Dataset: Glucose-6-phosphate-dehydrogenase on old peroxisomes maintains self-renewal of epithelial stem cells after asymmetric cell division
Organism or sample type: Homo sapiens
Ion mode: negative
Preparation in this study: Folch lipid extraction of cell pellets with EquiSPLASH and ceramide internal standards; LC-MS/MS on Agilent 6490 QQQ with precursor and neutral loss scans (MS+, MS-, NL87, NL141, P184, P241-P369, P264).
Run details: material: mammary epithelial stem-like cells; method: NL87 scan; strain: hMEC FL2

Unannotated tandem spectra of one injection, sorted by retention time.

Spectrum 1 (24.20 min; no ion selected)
[701.400,100] | [704.000,100] | [753.800,100] | [766.300,99] | [772.600,99] | [782.500,100] | [790.000,100] | [822.600,99] | [828.700,100] | [835.100,99] | [845.000,100] | [846.100,100] | [871.400,99] | [872.400,100] | [878.700,100] | [881.200,99] | [907.600,99] | [911.400,100] | [915.000,100] | [917.600,100]

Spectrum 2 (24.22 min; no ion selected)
[702.800,99] | [712.700,99] | [719.100,99] | [721.500,99] | [741.500,100] | [747.700,99] | [757.700,99] | [767.700,100] | [771.400,100] | [803.700,99] | [813.600,99] | [814.900,99] | [823.700,99] | [829.800,99] | [843.600,99] | [859.700,99] | [867.100,99] | [895.700,99] | [899.600,100] | [902.100,100]

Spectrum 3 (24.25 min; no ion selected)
[706.400,61] | [717.300,64] | [723.800,61] | [726.200,61] | [736.200,61] | [739.900,61] | [778.800,61] | [779.900,61] | [811.300,100] | [828.700,61] | [832.300,61] | [834.800,61] | [851.100,61] | [852.200,61] | [862.200,61] | [868.600,61] | [888.400,61] | [897.200,61] | [902.400,61] | [907.100,61]

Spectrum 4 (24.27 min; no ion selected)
[708.100,99] | [714.300,99] | [728.200,99] | [744.300,99] | [750.400,99] | [760.500,99] | [764.400,99] | [776.900,99] | [787.900,99] | [800.700,100] | [803.100,99] | [813.100,100] | [819.400,99] | [820.600,99] | [824.200,99] | [829.400,100] | [839.200,100] | [853.200,100] | [905.800,100] | [909.400,99]

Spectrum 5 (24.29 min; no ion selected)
[700.400,99] | [713.000,99] | [729.100,99] | [730.300,100] | [745.400,99] | [769.100,100] | [772.700,99] | [775.200,99] | [791.500,99] | [801.400,99] | [805.400,99] | [808.900,99] | [817.800,100] | [841.400,99] | [847.600,99] | [881.200,99] | [891.100,100] | [909.800,99] | [913.700,100] | [919.800,99]

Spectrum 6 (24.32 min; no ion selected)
[723.800,92] | [724.900,92] | [741.200,92] | [743.700,91] | [750.100,92] | [769.900,92] | [779.800,91] | [790.100,91] | [832.300,92] | [852.300,91] | [878.400,91] | [884.800,91] | [885.900,91] | [888.400,91] | [894.800,91] | [895.800,91] | [901.100,100] | [904.700,92] | [905.800,91] | [918.500,92]

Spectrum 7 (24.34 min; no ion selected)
[702.600,94] | [706.100,94] | [709.800,94] | [726.100,94] | [729.800,94] | [738.600,93] | [746.200,93] | [774.800,93] | [781.100,93] | [795.000,93] | [804.800,96] | [837.200,93] | [842.800,100] | [854.500,94] | [863.300,93] | [873.300,93] | [874.300,94] | [887.100,94] | [893.100,94] | [899.500,93]

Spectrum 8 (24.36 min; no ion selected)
[713.500,78] | [727.300,78] | [730.900,78] | [749.700,79] | [766.000,79] | [776.000,78] | [777.000,78] | [783.200,78] | [785.900,79] | [787.000,78] | [799.700,78] | [805.700,78] | [815.800,78] | [822.000,78] | [823.300,100] | [835.900,78] | [838.400,78] | [843.200,87] | [868.200,78] | [911.700,78]

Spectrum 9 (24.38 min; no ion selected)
[718.200,76] | [738.000,77] | [739.300,77] | [750.200,96] | [767.900,77] | [791.500,77] | [794.000,77] | [800.500,77] | [821.400,77] | [826.500,77] | [830.200,77] | [840.200,77] | [842.700,77] | [846.500,77] | [856.500,77] | [892.900,100] | [899.100,77] | [900.100,76] | [909.000,77] | [919.000,77]

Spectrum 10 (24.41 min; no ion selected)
[720.300,99] | [723.900,100] | [752.600,100] | [759.100,99] | [762.600,100] | [769.000,100] | [778.800,99] | [792.600,99] | [796.200,99] | [831.300,100] | [851.200,100] | [852.400,100] | [862.200,100] | [877.500,100] | [887.400,100] | [893.800,100] | [897.200,99] | [901.100,99] | [903.600,99] | [917.400,99]

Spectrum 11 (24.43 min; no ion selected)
[705.400,100] | [711.500,100] | [717.900,99] | [721.700,100] | [727.700,99] | [737.700,100] | [744.100,100] | [757.900,100] | [801.200,100] | [813.900,99] | [827.400,100] | [837.300,100] | [846.200,100] | [850.000,99] | [856.100,100] | [862.500,100] | [872.200,99] | [882.300,99] | [886.100,99] | [892.300,100]

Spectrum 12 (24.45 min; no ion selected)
[706.100,100] | [716.100,99] | [726.000,100] | [733.400,100] | [735.900,100] | [762.300,99] | [769.600,100] | [778.400,99] | [779.600,100] | [789.500,99] | [795.800,100] | [802.200,100] | [824.600,100] | [834.500,100] | [838.400,99] | [840.800,99] | [841.900,100] | [850.900,100] | [860.800,99] | [914.300,100]

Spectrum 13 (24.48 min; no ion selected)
[709.500,100] | [714.300,76] | [719.400,77] | [721.700,76] | [724.300,76] | [730.600,76] | [731.700,76] | [754.300,76] | [786.800,77] | [810.400,76] | [812.900,76] | [819.300,76] | [829.100,76] | [830.400,76] | [839.100,77] | [859.100,77] | [866.500,77] | [868.900,76] | [879.200,76] | [911.500,77]

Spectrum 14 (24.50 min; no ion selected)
[712.600,99] | [713.700,99] | [722.800,99] | [755.200,99] | [759.000,99] | [765.000,99] | [775.000,99] | [778.700,99] | [781.300,99] | [785.100,99] | [798.800,99] | [811.100,99] | [827.400,99] | [863.700,99] | [873.600,100] | [889.900,99] | [899.800,100] | [906.100,99] | [907.200,99] | [909.800,99]

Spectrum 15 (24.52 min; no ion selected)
[704.700,90] | [711.200,89] | [717.300,89] | [743.600,89] | [746.100,89] | [750.900,89] | [753.500,89] | [780.800,89] | [790.700,89] | [799.900,89] | [836.000,89] | [842.100,89] | [843.200,89] | [852.000,90] | [858.400,89] | [868.200,89] | [871.700,100] | [878.200,89] | [895.600,89] | [904.500,89]

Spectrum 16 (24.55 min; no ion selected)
[702.100,100] | [719.400,99] | [720.600,99] | [722.100,100] | [732.000,100] | [748.200,100] | [758.200,99] | [774.500,99] | [778.100,99] | [784.400,99] | [788.100,99] | [804.300,100] | [807.900,99] | [811.700,99] | [821.600,99] | [828.000,99] | [830.400,99] | [831.500,99] | [846.800,100] | [894.000,99]

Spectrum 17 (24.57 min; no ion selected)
[733.300,99] | [734.400,100] | [743.100,99] | [750.600,99] | [760.500,99] | [763.200,99] | [769.300,99] | [776.800,99] | [779.300,99] | [780.400,99] | [789.200,99] | [795.500,99] | [809.400,99] | [841.700,99] | [851.600,100] | [865.400,99] | [869.000,100] | [891.300,99] | [901.600,99] | [907.600,99]

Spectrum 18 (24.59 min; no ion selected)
[705.600,100] | [721.600,99] | [738.000,100] | [741.800,99] | [745.400,99] | [747.800,100] | [757.800,100] | [778.000,100] | [781.500,99] | [820.200,99] | [826.600,99] | [837.600,100] | [850.400,99] | [857.500,99] | [862.800,100] | [872.700,99] | [882.700,100] | [890.100,100] | [899.000,99] | [918.800,100]

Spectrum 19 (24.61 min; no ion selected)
[703.400,68] | [713.300,68] | [719.700,68] | [729.600,68] | [737.000,68] | [749.800,68] | [762.300,68] | [786.600,100] | [818.400,68] | [822.200,68] | [824.700,68] | [828.300,68] | [834.700,68] | [841.100,68] | [867.100,75] | [874.700,68] | [890.800,68] | [897.200,68] | [911.000,68] | [914.600,68]

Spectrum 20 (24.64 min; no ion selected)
[717.800,99] | [745.100,99] | [757.900,99] | [760.300,99] | [761.500,100] | [773.900,99] | [780.300,99] | [790.200,100] | [806.500,99] | [814.000,99] | [816.500,100] | [832.600,100] | [850.100,99] | [870.100,100] | [878.900,99] | [882.800,99] | [886.400,100] | [906.200,99] | [915.200,99] | [918.900,99]

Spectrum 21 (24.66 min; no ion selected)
[710.000,61] | [713.100,100] | [713.800,61] | [733.400,61] | [749.800,61] | [752.200,61] | [758.600,61] | [766.000,61] | [784.900,61] | [789.400,99] | [798.700,61] | [803.700,61] | [834.900,61] | [850.800,61] | [871.000,61] | [883.400,62] | [887.100,61] | [897.000,62] | [903.400,61] | [909.700,61]

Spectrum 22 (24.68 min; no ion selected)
[700.900,99] | [701.900,99] | [714.600,100] | [720.900,99] | [727.200,99] | [743.400,99] | [747.000,100] | [750.900,99] | [753.300,99] | [783.100,99] | [784.400,99] | [787.000,99] | [823.200,99] | [835.800,99] | [839.600,99] | [859.400,100] | [865.600,99] | [871.900,99] | [891.700,99] | [895.600,99]

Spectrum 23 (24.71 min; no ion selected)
[708.900,88] | [719.900,87] | [725.100,87] | [726.300,87] | [728.700,87] | [771.300,87] | [774.200,100] | [797.700,87] | [807.500,87] | [811.400,87] | [815.000,87] | [827.300,87] | [833.800,87] | [835.000,87] | [847.600,87] | [851.200,87] | [853.800,87] | [860.100,87] | [887.500,87] | [900.200,87]

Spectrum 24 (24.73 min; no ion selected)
[707.300,99] | [723.600,99] | [724.800,99] | [751.000,100] | [759.900,100] | [766.300,99] | [769.900,100] | [779.900,100] | [796.100,100] | [822.200,99] | [832.100,99] | [842.200,99] | [858.200,99] | [859.500,99] | [868.300,99] | [875.700,100] | [888.200,100] | [894.500,99] | [911.900,99] | [914.300,99]

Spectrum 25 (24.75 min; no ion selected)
[732.700,93] | [735.500,93] | [739.100,93] | [751.500,93] | [771.700,93] | [774.100,93] | [775.200,93] | [775.700,100] | [794.100,93] | [799.500,93] | [804.000,93] | [820.400,94] | [824.300,93] | [828.000,93] | [830.400,93] | [840.700,93] | [860.500,93] | [874.000,93] | [899.100,93] | [909.100,93]

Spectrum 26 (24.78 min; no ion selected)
[730.700,44] | [739.600,44] | [740.700,44] | [749.600,44] | [753.600,75] | [759.600,44] | [761.500,100] | [763.200,44] | [773.300,44] | [779.700,44] | [812.100,44] | [828.500,44] | [832.200,44] | [835.800,44] | [838.400,44] | [844.800,44] | [854.600,44] | [890.900,44] | [910.800,44] | [919.800,44]

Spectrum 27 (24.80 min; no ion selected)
[706.000,62] | [731.200,62] | [737.600,62] | [757.400,61] | [758.500,62] | [761.500,100] | [774.900,62] | [810.100,62] | [813.500,62] | [819.900,62] | [821.000,62] | [828.100,71] | [839.900,62] | [863.600,62] | [872.400,62] | [893.500,62] | [912.700,62] | [916.200,62] | [918.800,62] | [919.800,62]

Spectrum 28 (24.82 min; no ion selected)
[720.600,99] | [726.900,99] | [735.800,100] | [736.800,99] | [739.700,99] | [755.700,99] | [759.500,99] | [765.600,99] | [772.000,99] | [782.000,99] | [792.900,99] | [795.600,99] | [798.200,99] | [799.300,99] | [847.800,99] | [868.000,99] | [887.800,99] | [900.300,99] | [906.600,99] | [916.600,100]

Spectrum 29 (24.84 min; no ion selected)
[704.300,99] | [711.600,99] | [714.200,99] | [728.000,99] | [764.200,100] | [767.700,99] | [796.500,100] | [802.900,100] | [812.800,99] | [832.700,99] | [836.500,99] | [840.100,99] | [843.700,99] | [850.000,99] | [868.800,99] | [872.700,100] | [885.100,99] | [896.200,99] | [905.100,99] | [908.900,99]

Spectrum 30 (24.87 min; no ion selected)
[709.100,99] | [713.000,99] | [716.600,99] | [719.100,100] | [735.300,100] | [749.200,99] | [765.100,100] | [781.400,100] | [792.400,100] | [798.700,99] | [805.100,99] | [808.600,99] | [815.000,99] | [837.300,99] | [843.700,100] | [847.300,99] | [853.700,100] | [861.000,99] | [877.400,100] | [893.400,99]

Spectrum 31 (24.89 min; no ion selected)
[703.900,87] | [717.700,87] | [723.900,87] | [750.100,87] | [753.900,87] | [760.100,87] | [766.300,87] | [783.600,87] | [790.100,87] | [792.900,93] | [809.800,87] | [822.400,87] | [826.200,87] | [842.300,87] | [858.600,87] | [884.800,87] | [885.900,87] | [897.300,100] | [898.600,87] | [904.600,87]

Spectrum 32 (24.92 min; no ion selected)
[703.300,70] | [706.000,70] | [728.500,70] | [739.600,70] | [742.200,70] | [745.800,70] | [752.100,70] | [758.700,70] | [765.700,70] | [775.800,70] | [790.500,100] | [794.700,70] | [818.200,70] | [830.900,70] | [837.000,70] | [854.400,70] | [867.200,70] | [870.700,70] | [899.400,70] | [909.400,71]

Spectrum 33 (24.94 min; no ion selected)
[714.100,90] | [730.500,90] | [733.900,89] | [753.600,100] | [762.900,90] | [769.100,89] | [770.200,90] | [773.700,90] | [789.000,90] | [798.900,90] | [805.400,89] | [806.400,89] | [808.900,89] | [822.600,90] | [842.600,90] | [855.100,90] | [871.300,89] | [881.200,90] | [887.500,90] | [898.700,89]

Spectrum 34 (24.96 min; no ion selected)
[705.200,99] | [706.300,100] | [722.500,99] | [731.300,100] | [738.700,99] | [748.600,99] | [751.200,99] | [758.600,99] | [767.500,100] | [771.400,99] | [787.300,99] | [791.100,99] | [810.900,99] | [814.600,100] | [843.400,100] | [849.600,100] | [859.700,99] | [863.500,99] | [869.600,100] | [895.800,100]

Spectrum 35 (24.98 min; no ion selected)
[703.900,71] | [726.200,71] | [740.000,71] | [742.500,71] | [752.400,71] | [753.500,97] | [776.100,71] | [779.800,71] | [782.200,71] | [783.300,71] | [787.800,100] | [798.500,71] | [808.400,71] | [834.600,72] | [844.700,71] | [864.400,71] | [870.800,71] | [880.700,71] | [891.800,71] | [910.600,71]

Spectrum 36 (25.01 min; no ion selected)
[728.200,58] | [731.800,58] | [740.600,58] | [761.600,58] | [776.900,58] | [786.900,58] | [800.600,58] | [803.100,58] | [804.200,58] | [813.200,58] | [816.900,58] | [833.000,58] | [839.300,58] | [854.400,58] | [855.700,58] | [886.700,100] | [889.400,58] | [896.600,58] | [901.800,58] | [913.000,58]

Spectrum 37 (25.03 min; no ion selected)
[702.700,99] | [732.500,99] | [748.900,99] | [752.600,99] | [758.900,99] | [768.700,100] | [772.400,100] | [788.900,99] | [801.400,99] | [811.300,99] | [821.200,100] | [822.300,99] | [828.700,100] | [837.500,99] | [845.000,99] | [867.400,99] | [877.500,100] | [883.700,99] | [911.000,99] | [917.400,99]

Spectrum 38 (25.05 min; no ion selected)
[704.800,98] | [707.400,98] | [710.900,98] | [728.300,98] | [737.200,98] | [747.200,98] | [773.300,98] | [799.400,98] | [809.500,98] | [813.200,100] | [815.900,98] | [819.400,98] | [833.000,98] | [845.500,99] | [849.500,99] | [861.900,98] | [875.600,98] | [908.100,98] | [909.200,98] | [918.100,98]

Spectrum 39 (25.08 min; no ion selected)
[704.500,100] | [712.300,98] | [722.200,97] | [728.600,97] | [729.600,97] | [742.300,97] | [748.300,97] | [758.400,97] | [764.700,97] | [769.400,97] | [775.800,97] | [798.300,97] | [818.000,97] | [820.600,97] | [830.700,97] | [834.400,97] | [838.000,97] | [847.900,97] | [876.600,97] | [910.200,97]

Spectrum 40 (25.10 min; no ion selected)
[701.600,91] | [702.600,95] | [736.600,91] | [737.800,91] | [747.700,91] | [756.500,91] | [773.900,91] | [786.700,91] | [789.300,91] | [809.100,91] | [835.400,91] | [839.300,91] | [861.500,91] | [871.600,91] | [875.400,91] | [879.000,91] | [888.100,100] | [891.800,91] | [895.300,91] | [897.800,91]
